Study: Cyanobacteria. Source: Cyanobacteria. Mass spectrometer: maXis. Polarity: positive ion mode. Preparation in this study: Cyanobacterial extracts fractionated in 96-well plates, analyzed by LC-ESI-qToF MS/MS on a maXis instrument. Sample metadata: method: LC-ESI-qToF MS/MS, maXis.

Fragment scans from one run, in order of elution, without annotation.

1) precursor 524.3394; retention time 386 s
364.225;6 | 382.235;124 | 383.239;43 | 450.298;5 | 506.324;82 | 507.328;38 | 508.335;8 | 524.336;1000

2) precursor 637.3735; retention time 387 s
93.066;95 | 133.102;99 | 191.152;95 | 199.139;95 | 213.000;91 | 222.144;97 | 231.096;91 | 263.204;95 | 271.099;95 | 271.223;97 | 282.158;117 | 317.199;106 | 319.188;147 | 321.240;97 | 337.186;97 | 341.168;1000 | 342.174;106 | 342.221;99 | 343.223;294 | 351.273;95 | 354.241;119 | 414.229;97 | 429.220;114 | 527.207;102 | 596.607;104 | 604.347;110 | 634.125;119 | 635.421;145

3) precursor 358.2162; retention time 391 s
105.069;35 | 108.089;42 | 110.101;33 | 131.094;37 | 146.106;33 | 155.833;41 | 175.061;36 | 181.079;35 | 181.103;37 | 189.093;34 | 217.053;43 | 230.126;86 | 251.127;35 | 252.134;33 | 255.199;38 | 256.167;33 | 265.248;60 | 269.124;35 | 271.128;144 | 272.146;37 | 317.207;43 | 336.225;33 | 340.251;33 | 341.206;57 | 342.207;43 | 351.197;36 | 356.260;160 | 358.214;1000

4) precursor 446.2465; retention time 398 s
129.063;8 | 131.097;9 | 146.116;8 | 150.061;8 | 161.059;7 | 161.097;11 | 177.163;8 | 218.219;7 | 219.075;7 | 240.114;8 | 247.134;13 | 249.194;8 | 261.122;8 | 264.251;8 | 275.058;10 | 317.179;8 | 330.201;8 | 359.172;8 | 381.280;12 | 385.219;9 | 407.246;8 | 410.257;9 | 412.266;8 | 429.291;22 | 430.294;10 | 443.157;10 | 443.827;8 | 446.243;1000

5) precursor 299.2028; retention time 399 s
91.053;348 | 95.090;378 | 107.049;533 | 110.058;333 | 122.107;333 | 123.116;333 | 131.082;1000 | 136.081;452 | 138.092;348 | 141.093;363 | 142.092;355 | 145.099;726 | 145.945;378 | 147.082;481 | 155.083;496 | 163.113;615 | 163.154;467 | 166.127;808 | 180.135;1000 | 191.105;874 | 192.132;348 | 203.150;385 | 208.173;355 | 209.114;593 | 219.096;363 | 255.174;333 | 255.769;363 | 297.239;570

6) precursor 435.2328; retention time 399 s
133.098;70 | 135.032;65 | 139.114;79 | 146.118;83 | 182.074;70 | 205.009;61 | 224.160;64 | 232.020;71 | 271.194;64 | 289.195;98 | 301.194;88 | 307.199;62 | 325.226;65 | 335.220;104 | 337.112;67 | 359.222;77 | 360.214;62 | 386.315;77 | 396.253;133 | 397.271;64 | 415.281;62 | 418.260;77 | 429.261;64 | 432.226;1000 | 432.304;64 | 433.232;539 | 433.290;319 | 435.227;372

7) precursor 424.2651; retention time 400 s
133.102;103 | 161.094;144 | 161.138;51 | 196.087;219 | 197.074;214 | 198.082;83 | 198.154;42 | 199.069;99 | 199.107;67 | 213.166;45 | 214.102;103 | 216.095;55 | 310.152;42 | 324.229;117 | 331.211;50 | 348.235;42 | 387.251;240 | 388.251;54 | 392.235;1000 | 393.237;447 | 394.103;47 | 394.231;262 | 395.239;93 | 399.181;43 | 399.253;73 | 407.262;45 | 422.275;54 | 424.262;472

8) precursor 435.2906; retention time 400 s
133.084;156 | 136.123;120 | 143.080;128 | 147.119;138 | 151.148;105 | 173.112;130 | 173.144;138 | 174.992;105 | 176.113;153 | 177.166;153 | 195.040;143 | 230.086;105 | 231.111;196 | 275.185;110 | 323.233;168 | 324.234;112 | 325.235;115 | 334.155;110 | 337.240;107 | 344.158;130 | 356.146;110 | 359.215;107 | 371.344;120 | 414.305;135 | 432.227;918 | 433.227;1000 | 433.298;247 | 435.288;355

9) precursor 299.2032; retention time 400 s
107.085;269 | 109.066;280 | 110.059;445 | 110.101;269 | 117.070;478 | 121.099;286 | 123.083;286 | 123.115;352 | 123.912;280 | 124.076;264 | 131.085;456 | 133.101;412 | 135.114;258 | 154.127;374 | 155.150;258 | 163.096;253 | 166.124;483 | 171.117;280 | 173.095;489 | 180.137;1000 | 191.109;775 | 192.115;308 | 209.121;401 | 215.149;280 | 227.116;269 | 245.074;297 | 259.181;286 | 284.224;264

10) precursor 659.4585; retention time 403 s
86.047;32 | 155.091;32 | 157.100;31 | 185.156;33 | 193.091;40 | 195.109;36 | 206.986;34 | 209.067;38 | 237.107;33 | 299.128;35 | 314.173;37 | 319.192;32 | 321.140;39 | 321.201;82 | 323.258;33 | 324.182;43 | 324.226;58 | 325.261;33 | 334.661;38 | 357.194;53 | 358.213;1000 | 359.217;446 | 359.300;32 | 360.222;135 | 387.239;38 | 462.254;53 | 621.425;35 | 659.449;49

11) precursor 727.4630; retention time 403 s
227.143;85 | 257.146;82 | 258.197;83 | 265.102;89 | 311.153;91 | 317.203;141 | 351.713;83 | 358.212;781 | 359.213;558 | 360.221;111 | 387.250;190 | 388.257;375 | 389.267;223 | 390.258;281 | 391.278;100 | 392.281;116 | 392.315;127 | 396.239;87 | 396.278;130 | 397.308;116 | 404.239;111 | 417.276;85 | 435.153;83 | 521.368;94 | 523.283;132 | 626.270;94 | 724.864;85 | 727.454;1000

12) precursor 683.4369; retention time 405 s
189.091;96 | 191.972;98 | 199.007;98 | 250.091;107 | 269.187;98 | 275.108;100 | 287.134;100 | 310.266;102 | 320.185;94 | 339.200;94 | 345.239;250 | 346.205;115 | 349.268;98 | 358.214;457 | 359.218;291 | 371.210;94 | 382.293;100 | 384.225;94 | 385.245;137 | 415.294;104 | 457.793;122 | 460.134;113 | 573.310;109 | 574.336;107 | 655.390;96 | 680.367;154 | 681.396;96 | 683.433;1000

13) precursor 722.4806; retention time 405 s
105.970;31 | 191.066;39 | 287.124;32 | 358.213;1000 | 359.216;287 | 383.271;31 | 384.237;32 | 385.236;256 | 386.235;86 | 386.309;74 | 387.250;419 | 388.259;94 | 389.225;39 | 389.265;104 | 390.259;55 | 391.215;33 | 719.421;31

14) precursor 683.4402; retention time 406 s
125.069;62 | 192.069;52 | 194.093;56 | 207.124;53 | 215.151;48 | 271.158;58 | 335.167;44 | 336.230;63 | 337.255;53 | 347.218;111 | 347.261;84 | 347.711;45 | 348.286;126 | 348.331;47 | 351.209;51 | 358.212;402 | 358.256;50 | 359.217;92 | 360.223;61 | 367.316;51 | 383.231;45 | 391.181;46 | 418.203;47 | 447.259;46 | 460.702;48 | 630.186;56 | 673.866;45 | 683.431;1000

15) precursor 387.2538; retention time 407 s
93.098;38 | 105.067;35 | 121.106;32 | 128.063;31 | 135.043;31 | 145.069;47 | 148.990;43 | 159.120;33 | 177.089;33 | 192.975;31 | 198.085;33 | 201.127;31 | 215.032;34 | 225.054;35 | 248.162;43 | 276.120;38 | 279.218;33 | 287.123;38 | 297.190;55 | 299.163;70 | 300.072;31 | 333.275;31 | 349.149;32 | 351.287;37 | 382.095;31 | 384.286;32 | 385.236;417 | 387.251;1000

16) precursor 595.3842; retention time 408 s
91.056;53 | 125.105;64 | 135.115;55 | 183.115;67 | 188.066;63 | 188.115;61 | 206.191;59 | 238.036;63 | 239.101;71 | 253.093;55 | 263.120;73 | 286.308;56 | 289.114;71 | 293.192;71 | 297.251;96 | 316.141;59 | 336.228;61 | 368.163;69 | 384.241;57 | 408.206;60 | 448.692;73 | 461.770;59 | 475.137;56 | 553.308;64 | 558.259;63 | 577.180;56 | 593.481;68 | 595.382;1000

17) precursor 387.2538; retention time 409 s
103.077;36 | 105.073;42 | 133.063;40 | 141.069;36 | 146.106;37 | 168.095;36 | 169.103;36 | 187.150;37 | 189.129;43 | 194.121;41 | 207.106;47 | 213.212;45 | 227.098;37 | 234.134;37 | 258.159;57 | 287.164;42 | 299.160;69 | 322.196;40 | 322.650;43 | 331.210;37 | 348.253;38 | 366.211;38 | 367.240;51 | 368.249;41 | 384.280;44 | 385.236;268 | 385.346;43 | 387.249;1000

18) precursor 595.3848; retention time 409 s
152.072;44 | 155.086;55 | 189.093;43 | 192.141;39 | 197.088;43 | 213.008;39 | 231.111;44 | 245.151;45 | 249.150;53 | 255.174;47 | 279.193;63 | 293.186;40 | 303.249;44 | 319.231;43 | 334.206;40 | 343.032;51 | 358.162;47 | 367.179;45 | 379.275;41 | 391.335;49 | 395.254;44 | 430.230;42 | 441.257;40 | 485.287;43 | 509.266;47 | 530.277;42 | 593.300;40 | 595.383;1000

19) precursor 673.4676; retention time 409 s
106.073;66 | 135.073;69 | 147.123;69 | 159.037;62 | 180.068;79 | 181.122;65 | 201.955;71 | 255.852;83 | 257.110;100 | 259.116;80 | 301.128;66 | 315.191;87 | 336.231;105 | 337.233;154 | 358.214;1000 | 359.216;725 | 360.219;135 | 361.236;254 | 364.281;69 | 387.251;72 | 492.296;73 | 517.209;91 | 560.797;73 | 562.330;115 | 577.237;69 | 592.288;72 | 593.251;76 | 670.314;108

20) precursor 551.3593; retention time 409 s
155.066;56 | 171.120;83 | 172.061;65 | 173.139;62 | 199.096;69 | 203.017;58 | 216.093;58 | 273.091;73 | 295.135;56 | 312.130;62 | 337.237;62 | 343.327;69 | 356.228;62 | 358.215;107 | 369.195;58 | 421.168;58 | 423.917;58 | 438.210;62 | 453.235;59 | 473.261;68 | 490.266;61 | 504.260;61 | 510.015;66 | 511.310;61 | 513.281;65 | 549.250;99 | 549.374;85 | 551.352;1000

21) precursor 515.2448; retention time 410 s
126.064;62 | 147.089;59 | 160.078;53 | 163.012;60 | 182.195;54 | 233.038;53 | 257.188;53 | 279.140;53 | 281.196;54 | 291.246;56 | 327.235;53 | 330.202;56 | 350.657;62 | 375.247;68 | 381.220;57 | 400.921;53 | 421.201;54 | 424.122;58 | 428.227;56 | 435.299;63 | 439.181;56 | 471.306;72 | 475.307;54 | 476.796;62 | 512.829;57 | 513.281;262 | 513.401;58 | 515.240;1000

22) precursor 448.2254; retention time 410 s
107.088;59 | 109.120;63 | 125.101;66 | 131.083;56 | 145.095;59 | 166.089;60 | 196.120;60 | 206.091;63 | 207.032;62 | 233.079;71 | 235.134;62 | 251.124;59 | 268.219;56 | 273.105;72 | 279.107;62 | 289.199;68 | 306.112;79 | 319.217;82 | 337.240;80 | 343.210;55 | 359.263;64 | 362.863;58 | 412.246;58 | 434.323;56 | 446.242;209 | 446.298;109 | 446.360;62 | 448.221;1000

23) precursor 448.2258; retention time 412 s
137.096;15 | 138.097;16 | 138.144;16 | 141.126;19 | 146.123;16 | 207.103;24 | 213.055;16 | 213.130;17 | 218.969;18 | 233.109;16 | 317.204;25 | 319.218;25 | 323.226;16 | 337.239;66 | 338.236;23 | 350.240;15 | 357.218;18 | 364.192;16 | 413.257;16 | 414.322;16 | 419.197;17 | 420.841;23 | 423.274;18 | 431.273;25 | 445.910;16 | 446.243;92 | 446.284;43 | 448.223;1000

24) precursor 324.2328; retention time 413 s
95.088;7 | 128.142;6 | 142.158;16 | 161.132;6 | 181.123;7 | 198.183;7 | 205.153;7 | 219.211;6 | 261.253;6 | 279.233;10 | 304.232;13 | 307.261;18 | 321.682;6 | 324.230;1000

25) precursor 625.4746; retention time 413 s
324.229;1000 | 325.231;212 | 326.242;43 | 342.239;105 | 625.469;202

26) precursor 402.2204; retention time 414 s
57.959;53 | 128.065;49 | 144.095;53 | 147.106;54 | 166.121;65 | 184.988;74 | 185.094;60 | 211.151;53 | 227.176;53 | 235.070;54 | 283.088;55 | 302.244;162 | 303.233;60 | 303.256;68 | 323.154;53 | 324.229;855 | 325.233;156 | 326.241;55 | 342.237;157 | 343.236;78 | 365.255;70 | 366.235;55 | 367.255;66 | 382.222;86 | 385.274;217 | 385.365;52 | 399.333;58 | 402.216;1000

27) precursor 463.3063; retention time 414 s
128.070;66 | 143.083;61 | 145.102;67 | 171.070;70 | 171.123;59 | 173.117;63 | 179.002;100 | 182.052;57 | 186.085;60 | 188.052;66 | 199.094;71 | 201.166;83 | 219.094;111 | 242.283;69 | 244.960;57 | 262.136;63 | 287.205;70 | 291.225;60 | 337.200;67 | 339.246;61 | 346.284;77 | 387.251;61 | 395.218;66 | 397.286;60 | 445.289;64 | 461.303;133 | 461.347;63 | 463.301;1000

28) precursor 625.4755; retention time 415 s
324.230;1000 | 325.232;237 | 326.236;30 | 342.239;77 | 625.470;136

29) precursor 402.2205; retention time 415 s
133.036;49 | 133.104;45 | 147.116;78 | 158.102;53 | 181.092;45 | 194.054;56 | 221.136;45 | 231.143;66 | 244.205;45 | 255.101;62 | 263.100;49 | 302.250;331 | 303.257;51 | 303.987;65 | 317.664;57 | 320.149;47 | 324.230;1000 | 325.010;47 | 325.232;308 | 327.235;89 | 341.210;68 | 342.238;185 | 349.249;47 | 352.295;48 | 357.202;50 | 379.251;51 | 385.271;79 | 402.217;625

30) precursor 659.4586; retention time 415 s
324.231;143 | 356.254;40 | 358.213;1000 | 359.217;345 | 360.221;80 | 360.279;44 | 361.231;88 | 657.417;30 | 659.451;34

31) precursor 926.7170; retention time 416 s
324.230;1000 | 325.232;303 | 326.237;41 | 342.237;106 | 343.237;57 | 625.469;590 | 626.472;274 | 627.473;88 | 922.015;37

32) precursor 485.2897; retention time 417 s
105.071;161 | 123.112;86 | 142.083;90 | 165.112;105 | 221.117;86 | 238.159;122 | 239.141;116 | 251.168;98 | 256.170;124 | 257.184;96 | 353.211;92 | 359.214;126 | 387.256;107 | 389.207;88 | 416.841;96 | 427.258;122 | 434.293;218 | 435.305;111 | 448.312;88 | 453.261;167 | 454.268;321 | 466.330;257 | 467.271;114 | 467.334;98 | 468.274;261 | 482.252;109 | 483.302;146 | 485.286;1000

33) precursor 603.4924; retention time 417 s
119.084;32 | 123.114;35 | 154.126;34 | 166.119;35 | 168.020;34 | 180.138;79 | 201.081;44 | 202.042;33 | 220.170;35 | 221.168;34 | 226.945;35 | 231.150;33 | 284.872;36 | 289.141;33 | 299.162;34 | 301.137;111 | 302.152;38 | 302.247;1000 | 303.249;190 | 304.247;49 | 305.165;61 | 322.250;36 | 324.235;54 | 346.239;38 | 363.098;35 | 430.771;35 | 517.286;35 | 578.773;34

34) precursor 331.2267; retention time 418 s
93.073;74 | 107.090;58 | 117.073;88 | 119.086;72 | 128.065;56 | 135.120;59 | 153.090;56 | 156.094;64 | 160.121;75 | 161.129;58 | 179.100;56 | 185.133;61 | 191.179;61 | 199.114;63 | 201.143;67 | 209.113;66 | 217.118;69 | 227.179;64 | 229.121;56 | 245.147;50 | 251.951;63 | 253.194;71 | 269.195;80 | 284.734;66 | 315.116;56 | 329.193;56 | 329.243;98 | 331.224;1000

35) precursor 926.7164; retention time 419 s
324.230;1000 | 325.232;158 | 342.238;81 | 625.470;473 | 626.472;190 | 627.479;34

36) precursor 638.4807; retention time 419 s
180.123;48 | 207.098;363 | 235.126;61 | 272.175;37 | 299.076;38 | 302.248;112 | 314.709;44 | 319.226;37 | 324.230;1000 | 325.235;378 | 331.215;45 | 333.206;64 | 334.213;51 | 334.277;45 | 336.232;233 | 337.235;780 | 337.653;38 | 338.240;253 | 339.241;54 | 340.199;59 | 341.263;37 | 342.236;106 | 359.221;46 | 376.254;36 | 513.252;41 | 590.767;58 | 622.441;37 | 635.323;47

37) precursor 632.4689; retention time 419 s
319.224;40 | 320.233;39 | 324.231;145 | 325.230;52 | 331.224;1000 | 332.228;260 | 333.208;52

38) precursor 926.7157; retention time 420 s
324.230;1000 | 325.234;203 | 342.240;38 | 625.471;442 | 626.476;235 | 627.479;68

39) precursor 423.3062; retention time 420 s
146.068;110 | 147.085;118 | 155.136;88 | 160.123;110 | 166.007;88 | 171.120;107 | 183.120;107 | 185.016;86 | 191.080;97 | 239.153;86 | 251.126;133 | 323.266;105 | 324.230;1000 | 325.233;528 | 335.218;120 | 341.250;91 | 342.242;143 | 362.128;99 | 373.176;86 | 381.208;86 | 384.245;109 | 387.249;240 | 405.137;93 | 420.236;145 | 420.279;107 | 420.348;137 | 421.242;223 | 423.309;211

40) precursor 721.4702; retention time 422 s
156.017;52 | 161.137;59 | 181.106;61 | 224.181;50 | 240.985;59 | 263.127;52 | 267.184;59 | 299.053;52 | 332.887;54 | 355.437;52 | 359.214;76 | 379.295;57 | 381.200;59 | 384.248;550 | 385.250;75 | 387.251;84 | 388.192;50 | 389.263;64 | 413.282;57 | 419.186;88 | 419.333;80 | 420.228;1000 | 421.231;288 | 422.225;265 | 423.226;125 | 424.307;52 | 719.399;61 | 719.486;61

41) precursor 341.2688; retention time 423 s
115.077;70 | 129.090;54 | 140.961;47 | 160.085;46 | 169.054;56 | 185.132;48 | 191.069;46 | 193.050;69 | 200.115;65 | 211.061;57 | 211.970;59 | 212.199;55 | 224.109;52 | 226.107;47 | 227.187;59 | 228.231;54 | 229.197;47 | 241.204;66 | 287.107;45 | 295.087;56 | 318.197;73 | 321.226;48 | 325.210;45 | 339.176;57 | 339.207;51 | 339.241;56 | 339.281;51 | 341.266;1000

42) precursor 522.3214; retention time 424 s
81.075;77 | 128.117;72 | 131.088;98 | 177.092;69 | 185.105;72 | 210.111;69 | 229.140;88 | 240.120;75 | 265.142;101 | 273.177;74 | 336.220;72 | 341.218;70 | 357.241;75 | 360.184;85 | 366.066;77 | 443.254;93 | 453.155;69 | 467.314;85 | 481.358;82 | 482.144;88 | 483.832;77 | 503.291;75 | 504.304;107 | 516.237;67 | 519.308;82 | 520.318;70 | 520.367;149 | 522.320;1000

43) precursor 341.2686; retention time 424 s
51.903;58 | 111.024;74 | 124.938;51 | 149.131;58 | 151.116;53 | 157.015;77 | 161.127;57 | 169.121;58 | 173.129;53 | 178.161;51 | 182.061;62 | 187.133;66 | 192.075;65 | 201.166;51 | 202.071;53 | 203.181;54 | 208.148;60 | 211.098;57 | 231.163;53 | 241.195;54 | 243.205;58 | 245.030;53 | 264.235;66 | 277.099;53 | 279.240;62 | 326.214;55 | 339.309;81 | 341.266;1000

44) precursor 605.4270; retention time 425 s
121.100;83 | 180.135;67 | 192.108;74 | 193.080;72 | 200.109;84 | 203.082;76 | 255.179;71 | 263.126;69 | 279.134;67 | 285.098;72 | 301.121;96 | 302.283;66 | 303.251;103 | 305.239;116 | 306.220;93 | 321.172;79 | 359.218;69 | 421.241;79 | 428.408;98 | 432.202;67 | 474.197;72 | 476.184;76 | 527.294;86 | 533.357;81 | 564.068;67 | 584.654;91 | 589.349;79 | 605.425;1000

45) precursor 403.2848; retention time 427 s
131.087;81 | 132.995;84 | 135.083;60 | 139.072;68 | 149.136;76 | 173.139;72 | 182.154;75 | 199.156;65 | 202.127;63 | 208.139;59 | 209.128;82 | 241.157;70 | 242.110;60 | 270.191;65 | 277.046;59 | 300.286;93 | 315.335;62 | 324.228;203 | 325.234;88 | 326.241;82 | 333.279;60 | 341.210;59 | 342.252;69 | 387.858;70 | 400.295;101 | 401.230;62 | 401.286;122 | 403.281;1000

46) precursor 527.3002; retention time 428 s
121.104;88 | 157.103;95 | 169.093;86 | 175.203;86 | 225.120;117 | 249.084;95 | 266.144;88 | 303.117;89 | 343.141;99 | 344.161;91 | 352.990;95 | 369.171;86 | 370.175;89 | 379.231;144 | 412.243;93 | 425.228;185 | 453.265;91 | 457.308;88 | 462.759;86 | 477.300;91 | 495.270;272 | 496.279;158 | 524.160;91 | 524.332;121 | 524.404;86 | 525.164;101 | 525.324;173 | 527.299;1000

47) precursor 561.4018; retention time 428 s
159.122;62 | 193.016;71 | 195.015;76 | 213.092;63 | 247.178;63 | 250.109;65 | 288.224;70 | 307.223;84 | 353.233;78 | 368.182;70 | 403.287;73 | 410.224;78 | 433.183;74 | 443.246;70 | 458.240;65 | 461.249;79 | 464.937;63 | 481.365;123 | 485.729;71 | 497.707;66 | 521.273;70 | 526.845;71 | 527.289;73 | 528.303;74 | 548.358;76 | 558.339;65 | 559.327;180 | 561.397;1000

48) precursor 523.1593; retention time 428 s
107.098;149 | 117.058;193 | 135.124;163 | 145.103;159 | 169.090;153 | 201.101;176 | 245.167;153 | 271.163;247 | 287.080;173 | 342.215;153 | 381.153;153 | 397.255;159 | 418.300;156 | 420.200;153 | 459.805;156 | 473.239;186 | 481.333;220 | 481.367;542 | 482.362;186 | 483.303;427 | 485.266;163 | 488.316;176 | 493.297;203 | 495.276;264 | 509.285;173 | 521.147;1000 | 521.295;159 | 521.350;180

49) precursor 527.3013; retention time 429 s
149.087;66 | 165.128;62 | 201.124;61 | 207.061;89 | 317.168;58 | 327.109;61 | 343.165;65 | 362.124;65 | 369.165;165 | 379.219;82 | 391.228;79 | 411.202;97 | 425.130;59 | 425.234;59 | 438.239;92 | 451.232;65 | 463.286;62 | 469.259;85 | 493.312;63 | 495.275;354 | 495.945;69 | 496.274;73 | 503.268;59 | 509.285;92 | 510.283;101 | 511.211;76 | 525.165;90 | 527.295;1000

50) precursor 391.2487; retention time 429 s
149.023;476 | 156.096;438 | 167.090;343 | 196.134;619 | 201.081;371 | 209.131;400 | 239.109;333 | 241.160;343 | 247.125;343 | 249.087;333 | 264.144;419 | 267.148;390 | 268.209;467 | 285.218;400 | 302.192;495 | 324.210;333 | 331.225;390 | 343.230;419 | 344.239;571 | 355.222;333 | 362.275;343 | 371.305;381 | 388.247;419 | 388.340;333 | 388.740;448 | 389.263;1000 | 389.364;390

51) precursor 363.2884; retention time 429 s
117.071;68 | 139.114;66 | 140.146;82 | 153.092;75 | 157.102;80 | 163.139;68 | 177.126;68 | 193.149;75 | 211.098;75 | 234.144;211 | 235.150;71 | 259.061;68 | 267.138;87 | 275.187;71 | 278.196;77 | 281.189;68 | 286.312;83 | 315.126;70 | 317.251;107 | 319.103;68 | 324.230;1000 | 325.234;371 | 334.130;88 | 342.232;100 | 343.241;129 | 361.132;71 | 361.229;180 | 363.286;162
